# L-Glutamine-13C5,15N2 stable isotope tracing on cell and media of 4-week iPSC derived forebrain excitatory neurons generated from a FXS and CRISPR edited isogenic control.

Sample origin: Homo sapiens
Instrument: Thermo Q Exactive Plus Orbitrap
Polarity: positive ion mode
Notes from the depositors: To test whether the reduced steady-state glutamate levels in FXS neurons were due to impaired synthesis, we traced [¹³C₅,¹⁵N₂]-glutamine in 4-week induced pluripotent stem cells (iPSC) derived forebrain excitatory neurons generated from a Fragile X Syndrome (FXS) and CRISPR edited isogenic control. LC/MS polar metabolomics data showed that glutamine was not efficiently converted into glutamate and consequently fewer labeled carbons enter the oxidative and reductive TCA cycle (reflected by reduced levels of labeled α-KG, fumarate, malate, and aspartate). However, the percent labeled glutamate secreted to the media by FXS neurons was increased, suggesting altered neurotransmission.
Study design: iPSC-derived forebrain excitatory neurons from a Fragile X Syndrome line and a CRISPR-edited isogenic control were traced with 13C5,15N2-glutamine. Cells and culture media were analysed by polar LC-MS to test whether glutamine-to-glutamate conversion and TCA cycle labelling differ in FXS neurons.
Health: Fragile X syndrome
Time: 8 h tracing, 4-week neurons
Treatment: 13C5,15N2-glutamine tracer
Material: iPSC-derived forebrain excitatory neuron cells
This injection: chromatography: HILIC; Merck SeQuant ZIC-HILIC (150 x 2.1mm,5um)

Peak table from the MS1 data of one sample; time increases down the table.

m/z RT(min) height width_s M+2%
84.064 3.28 1.2e5 21 -
228.123 3.28 8.9e4 83 -
197.129 3.28 8.7e4 36 -
185.129 3.28 8.2e4 89 -
439.209 3.28 8.2e4 23 -
219.124 3.28 7.1e4 19 -
309.227 3.28 6.5e4 59 -
129.102 3.30 7.1e5 194 -
139.098 3.30 4.3e5 20 -
168.090 3.30 4.0e5 14 -
158.081 3.30 2.6e5 54 -
112.051 3.30 2.4e5 86 -
141.102 3.30 2.1e5 109 -
205.064 3.30 1.8e5 23 -
617.169 3.30 1.5e5 13 -
99.075 3.30 1.4e5 74 -
180.113 3.30 1.2e5 23 -
227.103 3.30 9.8e4 13 -
639.150 3.30 7.6e4 11 -
180.077 3.30 7.3e4 49 -
343.307 3.30 7.3e4 19 -
532.439 3.30 6.5e4 24 -
215.139 3.30 5.6e4 11 -
132.066 3.30 5.4e4 11 -
277.118 3.32 4.1e5 21 -
175.098 3.32 3.3e5 67 -
99.092 3.32 2.9e5 109 -
166.050 3.32 2.8e5 16 -
141.066 3.32 2.3e5 126 -
137.071 3.32 1.7e5 113 -
115.050 3.32 1.1e5 63 -
217.010 3.32 1.1e5 20 -
111.067 3.32 1.1e5 82 -
402.212 3.32 9.2e4 19 -
169.108 3.32 8.9e4 99 -
194.092 3.32 5.9e4 30 -
162.066 3.32 5.8e4 24 -
199.054 3.32 5.5e4 11 -
197.092 3.32 5.0e4 16 -
144.066 3.35 6.0e5 26 -
416.373 3.35 1.8e5 100 -
191.093 3.35 1.2e5 74 -
99.067 3.35 1.2e5 105 -
178.109 3.35 1.1e5 82 -
213.160 3.35 9.6e4 66 -
71.061 3.35 8.1e4 60 -
195.088 3.35 7.8e4 33 -
284.961 3.35 7.1e4 32 -
228.146 3.35 7.1e4 32 -
261.121 3.35 6.7e4 16 -
236.073 3.35 6.6e4 19 -
163.112 3.35 6.0e4 23 -
122.060 3.35 5.0e4 9 -
90.092 3.37 9.0e5 36 -
370.140 3.37 6.1e5 34 -
438.206 3.37 3.1e5 27 -
198.124 3.37 1.0e5 139 -
100.087 3.37 7.5e4 61 -
116.127 3.37 7.0e4 23 -
154.061 3.37 5.6e4 14 -
74.072 3.37 5.2e4 32 -
130.086 3.40 3.4e5 29 -
251.160 3.40 2.8e5 59 -
260.072 3.40 1.4e5 57 -
259.108 3.40 1.2e5 24 -
187.108 3.40 1.2e5 20 -
124.112 3.40 1.1e5 135 -
152.107 3.40 7.5e4 56 -
159.077 3.40 7.1e4 23 -
70.049 3.40 6.2e4 6 -
190.098 3.40 5.6e4 17 -
130.106 3.40 5.6e4 26 -
105.037 3.40 5.0e4 7 -
234.077 3.42 1.0e6 64 -
250.051 3.42 3.7e5 69 -
148.097 3.42 3.2e5 36 -
290.102 3.42 1.5e5 26 -
250.093 3.42 1.0e5 13 -
120.102 3.42 8.7e4 63 -
758.220 3.42 6.2e4 16 -
175.108 3.42 5.8e4 27 -
184.133 3.42 4.7e4 10 -
246.170 3.44 2.7e5 23 -
197.103 3.44 2.1e5 20 -
108.056 3.44 1.9e5 70 -
264.093 3.44 8.0e4 13 -
183.113 3.44 6.7e4 84 -
200.237 3.44 6.4e4 23 -
156.113 3.44 6.3e4 16 -
168.102 3.44 5.7e4 20 -
201.114 3.44 5.4e4 13 -
313.176 3.44 5.0e4 9 -
302.123 3.44 4.7e4 19 -
109.076 3.47 4.7e5 110 -
165.077 3.47 1.3e5 86 -
316.175 3.47 7.4e4 29 -
135.117 3.47 5.7e4 16 -
214.099 3.47 5.5e4 32 -
245.101 3.47 5.4e4 17 -
224.038 3.49 3.5e5 16 -
